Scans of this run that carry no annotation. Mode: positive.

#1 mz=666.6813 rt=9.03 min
ms2 <- data.frame(mz = c(59.0635, 264.2641, 298.3086, 311.2915, 369.3524, 607.5592, 621.3080, 631.5712, 648.6515, 666.6739),
  intensity = c(12, 12, 4, 16, 13, 6, 9, 12, 34, 100))

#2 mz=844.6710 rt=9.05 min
ms2 <- data.frame(mz = c(116.9681, 134.9782, 184.0731, 185.0750, 195.0358, 632.6299, 650.6419, 786.5953, 844.6801),
  intensity = c(3, 1, 9, 1, 41, 3, 1, 19, 100))

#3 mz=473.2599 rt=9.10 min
ms2 <- data.frame(mz = c(59.0632, 116.9688, 134.9709, 195.0331, 237.0775, 237.0890, 279.0932, 293.0019, 345.7875),
  intensity = c(50, 15, 7, 94, 59, 33, 100, 27, 23))

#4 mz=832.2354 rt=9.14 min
ms2 <- data.frame(mz = c(184.0725, 221.0802, 281.0510, 341.0193, 355.0701, 415.0339, 429.0882, 649.5027, 814.6359, 832.2333),
  intensity = c(8, 3, 7, 6, 20, 3, 5, 5, 3, 100))

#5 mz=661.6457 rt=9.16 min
ms2 <- data.frame(mz = c(293.2080, 346.3351, 360.3501, 624.6052, 626.6107, 643.6484, 644.5873, 644.6154, 661.6437),
  intensity = c(5, 7, 8, 2, 100, 3, 1, 4, 21))

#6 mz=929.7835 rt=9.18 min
ms2 <- data.frame(mz = c(59.0621, 735.5775, 746.6501, 864.6101, 869.5995, 870.6376, 871.4250, 871.7126, 902.4677, 929.7764),
  intensity = c(2, 7, 2, 2, 3, 15, 2, 2, 5, 100))

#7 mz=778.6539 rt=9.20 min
ms2 <- data.frame(mz = c(221.0484, 237.0417, 461.2847, 473.3297, 479.3056, 491.3445, 731.5824, 743.6168, 761.6287, 778.6552),
  intensity = c(15, 9, 8, 16, 7, 15, 8, 100, 20, 90))

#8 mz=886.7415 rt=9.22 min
ms2 <- data.frame(mz = c(575.5067, 587.4650, 589.4822, 591.5002, 599.5045, 601.5212, 613.4849, 828.6864, 869.7160, 886.7408),
  intensity = c(4, 11, 27, 5, 16, 9, 7, 3, 20, 100))

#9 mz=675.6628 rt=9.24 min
ms2 <- data.frame(mz = c(360.3525, 640.6274, 658.6384, 675.6644),
  intensity = c(54, 100, 3, 19))

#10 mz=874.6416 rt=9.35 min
ms2 <- data.frame(mz = c(184.0726, 195.0352, 217.0178, 575.5046, 577.5052, 601.5093, 680.6152, 857.7350, 874.6458),
  intensity = c(1, 1, 39, 1, 1, 1, 91, 1, 100))

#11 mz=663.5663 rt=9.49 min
ms2 <- data.frame(mz = c(161.1284, 203.1790, 243.2092, 277.2165, 295.2255, 369.3503, 495.2602, 607.3749, 607.3985, 663.5604),
  intensity = c(5, 4, 7, 14, 23, 96, 7, 4, 7, 100))

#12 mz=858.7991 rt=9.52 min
ms2 <- data.frame(mz = c(195.0369, 547.4716, 549.4847, 573.4896, 575.5010, 599.4949, 793.5559, 823.6732, 841.6907, 858.7957),
  intensity = c(6, 100, 62, 11, 43, 5, 5, 6, 37, 39))

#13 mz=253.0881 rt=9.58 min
ms2 <- data.frame(mz = c(59.0636, 88.9375, 114.9520, 116.9689, 134.9788, 152.9911, 177.0209, 195.0369, 253.0893),
  intensity = c(40, 2, 1, 54, 5, 3, 1, 100, 11))

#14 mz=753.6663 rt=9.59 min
ms2 <- data.frame(mz = c(59.0642, 453.3761, 482.4333, 570.5209, 694.5028, 753.6722),
  intensity = c(11, 2, 4, 9, 10, 100))

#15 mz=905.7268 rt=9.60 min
ms2 <- data.frame(mz = c(59.0628, 184.0736, 217.0170, 577.5331, 597.4757, 905.7355),
  intensity = c(3, 3, 2, 2, 2, 100))

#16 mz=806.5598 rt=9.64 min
ms2 <- data.frame(mz = c(59.0629, 146.9824, 184.0731, 501.6910, 575.5013, 577.5146, 623.4934, 747.4785, 803.9753, 806.5598),
  intensity = c(5, 1, 11, 2, 1, 5, 2, 3, 1, 100))

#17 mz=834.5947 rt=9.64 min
ms2 <- data.frame(mz = c(184.0732, 523.4727, 547.4693, 549.4839, 575.5013, 577.5154, 603.5344, 651.5330, 817.6993, 834.5919),
  intensity = c(9, 13, 10, 15, 37, 11, 29, 3, 4, 100))

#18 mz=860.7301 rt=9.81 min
ms2 <- data.frame(mz = c(313.2738, 547.4738, 549.4843, 551.4993, 573.4855, 575.4996, 577.5161, 825.7012, 843.6984, 860.7274),
  intensity = c(2, 2, 40, 24, 3, 6, 8, 2, 10, 100))

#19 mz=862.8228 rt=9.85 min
ms2 <- data.frame(mz = c(195.0350, 550.4765, 553.5038, 563.4771, 575.5020, 577.5215, 589.4780, 603.5341, 845.7024, 862.8214),
  intensity = c(8, 6, 6, 6, 71, 7, 6, 82, 8, 100))

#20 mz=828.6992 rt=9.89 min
ms2 <- data.frame(mz = c(184.0730, 264.2692, 507.4435, 544.5023, 546.5240, 561.4734, 589.5181, 627.5436, 645.4879, 828.6962),
  intensity = c(5, 6, 5, 13, 4, 7, 6, 5, 6, 100))

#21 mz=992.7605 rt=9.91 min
ms2 <- data.frame(mz = c(361.2713, 645.4924, 647.4946, 671.4972, 695.4958, 797.6555, 798.5497, 798.6569, 975.7291, 992.7589),
  intensity = c(2, 2, 18, 5, 3, 7, 2, 28, 4, 100))

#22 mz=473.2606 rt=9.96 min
ms2 <- data.frame(mz = c(59.0636, 116.9687, 195.0378, 237.0818, 279.0944, 473.2651),
  intensity = c(21, 16, 59, 67, 21, 100))

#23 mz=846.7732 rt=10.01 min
ms2 <- data.frame(mz = c(547.4654, 548.4733, 549.4781, 551.4894, 573.4797, 574.4879, 575.4925, 600.5049, 601.5075, 829.7133),
  intensity = c(43, 99, 100, 22, 30, 42, 56, 41, 64, 71))

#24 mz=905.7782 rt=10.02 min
ms2 <- data.frame(mz = c(577.5170, 580.5343, 603.5339, 608.5925, 806.7910, 823.6673, 823.7059, 888.7147, 888.8188, 905.7816),
  intensity = c(6, 22, 9, 9, 10, 100, 7, 24, 62, 58))

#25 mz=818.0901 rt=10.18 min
ms2 <- data.frame(mz = c(184.0730, 185.0758, 252.2687, 495.4445, 518.5258, 520.5364, 521.4561, 759.5750, 782.7201, 800.7809),
  intensity = c(50, 23, 19, 40, 72, 25, 29, 22, 32, 100))

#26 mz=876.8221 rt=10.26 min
ms2 <- data.frame(mz = c(575.4962, 576.5011, 577.5080, 578.5102, 579.5141, 600.5049, 601.5094, 602.5137, 603.5142, 859.7536),
  intensity = c(17, 48, 82, 100, 58, 12, 36, 55, 47, 63))

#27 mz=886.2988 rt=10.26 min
ms2 <- data.frame(mz = c(264.2719, 564.5049, 581.8344, 582.8356, 587.5932, 588.5133, 612.8792, 613.8871, 867.8297, 886.2906),
  intensity = c(10, 7, 66, 6, 7, 7, 5, 39, 50, 100))

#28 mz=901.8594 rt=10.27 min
ms2 <- data.frame(mz = c(599.4987, 600.5054, 601.5084, 602.5159, 603.5229, 604.5270, 605.5376, 606.5364, 866.8211, 884.7659),
  intensity = c(17, 31, 91, 99, 100, 86, 6, 4, 9, 66))

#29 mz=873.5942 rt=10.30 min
ms2 <- data.frame(mz = c(573.4858, 574.4895, 575.5005, 576.5031, 577.5164, 578.5203, 599.5010, 600.5045, 602.5197, 856.7432),
  intensity = c(29, 46, 89, 100, 24, 39, 65, 91, 31, 65))

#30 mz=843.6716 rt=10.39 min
ms2 <- data.frame(mz = c(184.0743, 252.2716, 264.2725, 265.2622, 571.4521, 586.5742, 587.5988, 827.7045, 843.6785),
  intensity = c(1, 1, 3, 1, 1, 1, 3, 10, 100))

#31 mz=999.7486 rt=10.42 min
ms2 <- data.frame(mz = c(116.9692, 195.0356, 575.5030, 601.5200, 651.5240, 726.5623, 879.7579, 939.7542, 982.6887, 999.7521),
  intensity = c(4, 100, 6, 4, 4, 4, 4, 4, 8, 90))

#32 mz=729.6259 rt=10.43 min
ms2 <- data.frame(mz = c(59.0637, 184.0726, 729.6211),
  intensity = c(22, 13, 100))

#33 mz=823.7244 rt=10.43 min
ms2 <- data.frame(mz = c(522.4575, 523.4691, 524.4729, 549.4859, 550.4896, 551.4995, 552.5050, 577.5150, 578.5201, 806.7249),
  intensity = c(3, 20, 54, 50, 100, 14, 29, 20, 50, 2))

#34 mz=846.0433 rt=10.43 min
ms2 <- data.frame(mz = c(523.4517, 546.5555, 549.4762, 550.4883, 551.5027, 577.5271, 578.5126, 787.5713, 787.6109, 828.8456),
  intensity = c(30, 72, 32, 100, 16, 27, 79, 45, 25, 26))

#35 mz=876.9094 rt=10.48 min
ms2 <- data.frame(mz = c(575.5035, 576.5068, 577.5106, 578.5214, 579.5243, 601.5196, 602.5220, 603.5251, 605.5406, 859.7657),
  intensity = c(36, 88, 100, 83, 82, 31, 91, 99, 13, 32))

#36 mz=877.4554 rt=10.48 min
ms2 <- data.frame(mz = c(575.5035, 576.5081, 577.5125, 578.5223, 579.5265, 580.5269, 601.5200, 602.5239, 603.5272, 604.5319),
  intensity = c(20, 68, 100, 79, 76, 17, 16, 67, 96, 25))

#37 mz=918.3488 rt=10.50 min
ms2 <- data.frame(mz = c(611.8847, 612.8853, 613.8903, 614.8970, 915.4044, 918.3488),
  intensity = c(2, 18, 100, 17, 1, 80))

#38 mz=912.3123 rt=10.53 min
ms2 <- data.frame(mz = c(591.5323, 607.8531, 608.8586, 609.8636, 610.8707, 611.8779, 612.8801, 613.8870, 879.7352, 912.3108),
  intensity = c(3, 17, 20, 18, 17, 8, 6, 3, 5, 100))

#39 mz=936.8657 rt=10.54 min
ms2 <- data.frame(mz = c(264.2682, 591.5310, 614.6234, 621.5561, 632.6321, 637.5203, 649.5215, 901.8687, 918.8599, 923.3122),
  intensity = c(19, 22, 16, 6, 50, 9, 6, 8, 100, 9))

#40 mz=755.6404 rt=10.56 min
ms2 <- data.frame(mz = c(58.0666, 59.0625, 496.4456, 510.4641, 755.6454),
  intensity = c(1, 24, 4, 4, 100))

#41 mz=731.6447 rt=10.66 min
ms2 <- data.frame(mz = c(59.0635, 184.0735, 195.0368, 409.3719, 696.4821, 731.6415),
  intensity = c(23, 8, 1, 1, 1, 100))

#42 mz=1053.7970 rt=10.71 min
ms2 <- data.frame(mz = c(116.9686, 134.9772, 184.0732, 195.0351, 1053.7953),
  intensity = c(4, 1, 2, 86, 100))

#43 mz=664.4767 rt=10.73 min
ms2 <- data.frame(mz = c(161.1309, 175.1488, 215.1781, 257.2240, 369.3508, 552.3206, 629.5441, 646.5680, 647.5430, 647.6055),
  intensity = c(5, 5, 4, 5, 100, 4, 7, 4, 4, 9))

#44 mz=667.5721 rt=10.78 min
ms2 <- data.frame(mz = c(135.1169, 147.1168, 161.1325, 175.1479, 233.2257, 243.2104, 244.2134, 259.2415, 369.3509, 370.3544),
  intensity = c(2, 2, 3, 1, 1, 2, 1, 1, 75, 100))

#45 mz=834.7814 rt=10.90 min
ms2 <- data.frame(mz = c(184.0727, 535.5011, 537.5250, 549.4883, 551.5026, 561.5223, 563.5450, 575.4937, 577.5148, 834.7875),
  intensity = c(8, 14, 17, 6, 18, 23, 10, 9, 100, 83))

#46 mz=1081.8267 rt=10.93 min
ms2 <- data.frame(mz = c(116.9686, 184.0724, 195.0367, 370.3531, 871.7623, 986.7588, 1078.3293, 1081.8319),
  intensity = c(3, 3, 62, 1, 3, 2, 1, 100))

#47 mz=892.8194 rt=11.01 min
ms2 <- data.frame(mz = c(577.5162, 579.5308, 591.5325, 593.5480, 605.5466, 607.5611, 619.5633, 621.5806, 857.6984, 892.8259),
  intensity = c(4, 4, 27, 24, 21, 2, 10, 1, 1, 100))

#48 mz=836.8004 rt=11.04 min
ms2 <- data.frame(mz = c(184.0721, 535.5056, 537.5220, 549.4774, 551.5042, 563.5351, 565.5525, 577.5179, 819.7738, 836.7999),
  intensity = c(3, 5, 63, 2, 4, 100, 5, 17, 14, 69))

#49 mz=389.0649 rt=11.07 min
ms2 <- data.frame(mz = c(116.9683, 134.9788, 152.9895, 195.0360, 329.0070, 371.0544, 389.0657),
  intensity = c(26, 4, 2, 100, 2, 19, 7))

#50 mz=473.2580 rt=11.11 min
ms2 <- data.frame(mz = c(59.0631, 116.9676, 134.9803, 195.0361, 201.0471, 237.0825, 279.0930, 279.1557, 412.9699, 473.2636),
  intensity = c(14, 18, 4, 93, 2, 100, 29, 1, 2, 88))

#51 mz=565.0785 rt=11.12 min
ms2 <- data.frame(mz = c(116.9691, 195.0358, 252.9508, 268.9491, 310.9958, 329.0082, 353.0400, 371.0543, 565.0844),
  intensity = c(2, 21, 2, 2, 4, 12, 2, 100, 10))

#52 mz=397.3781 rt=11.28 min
ms2 <- data.frame(mz = c(59.0632, 147.1178, 149.0256, 150.0272, 161.1307, 243.2221, 257.2262, 336.9748, 380.2127, 397.3832),
  intensity = c(9, 7, 4, 4, 5, 5, 4, 7, 7, 100))

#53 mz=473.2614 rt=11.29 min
ms2 <- data.frame(mz = c(59.0626, 116.9673, 134.9789, 152.9916, 195.0363, 237.0826, 279.0947, 293.0161, 412.9732, 473.2628),
  intensity = c(19, 12, 3, 2, 82, 74, 20, 3, 3, 100))

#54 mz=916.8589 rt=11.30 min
ms2 <- data.frame(mz = c(575.5071, 577.5134, 601.5197, 617.5833, 619.5971, 643.5991, 645.6154, 671.6237, 899.8459, 916.8618),
  intensity = c(9, 5, 7, 43, 48, 33, 22, 8, 16, 100))

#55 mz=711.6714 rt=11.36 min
ms2 <- data.frame(mz = c(59.0626, 59.0750, 195.0378, 217.0159, 411.0448, 651.3304, 658.4145, 676.4333, 694.4268, 711.6786),
  intensity = c(89, 12, 30, 13, 20, 19, 13, 83, 46, 100))

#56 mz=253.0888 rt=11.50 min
ms2 <- data.frame(mz = c(59.0632, 88.9372, 114.9526, 116.9683, 134.9784, 152.9891, 195.0362, 253.0890),
  intensity = c(41, 2, 2, 61, 5, 2, 100, 13))

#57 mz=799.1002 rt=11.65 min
ms2 <- data.frame(mz = c(217.0180, 393.0393, 411.0456, 587.0439, 587.0757, 605.0737, 781.0659, 781.7677, 799.1009),
  intensity = c(53, 3, 100, 1, 3, 32, 2, 2, 18))

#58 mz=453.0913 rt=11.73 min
ms2 <- data.frame(mz = c(195.0342, 217.0168, 217.0984, 259.0641, 259.1216, 277.0766, 332.9559, 371.1553, 392.9980, 453.0911),
  intensity = c(2, 32, 1, 100, 2, 1, 1, 1, 2, 32))

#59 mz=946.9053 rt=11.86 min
ms2 <- data.frame(mz = c(575.4986, 577.5137, 603.5367, 645.6136, 647.6306, 649.6462, 673.6458, 675.6614, 929.8900, 946.9087),
  intensity = c(5, 8, 9, 7, 95, 21, 57, 10, 12, 100))

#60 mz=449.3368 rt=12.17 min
ms2 <- data.frame(mz = c(59.0633, 116.9662, 195.0356, 196.0391, 197.0363, 239.0020, 253.0912, 254.9756, 388.9895, 449.3424),
  intensity = c(57, 6, 24, 4, 3, 9, 5, 13, 8, 100))

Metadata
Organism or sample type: Homo sapiens
Treatment: aromatase inhibitor therapy
Time: 3 months
Clinical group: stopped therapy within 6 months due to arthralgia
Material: serum
Method: positive mode
Study: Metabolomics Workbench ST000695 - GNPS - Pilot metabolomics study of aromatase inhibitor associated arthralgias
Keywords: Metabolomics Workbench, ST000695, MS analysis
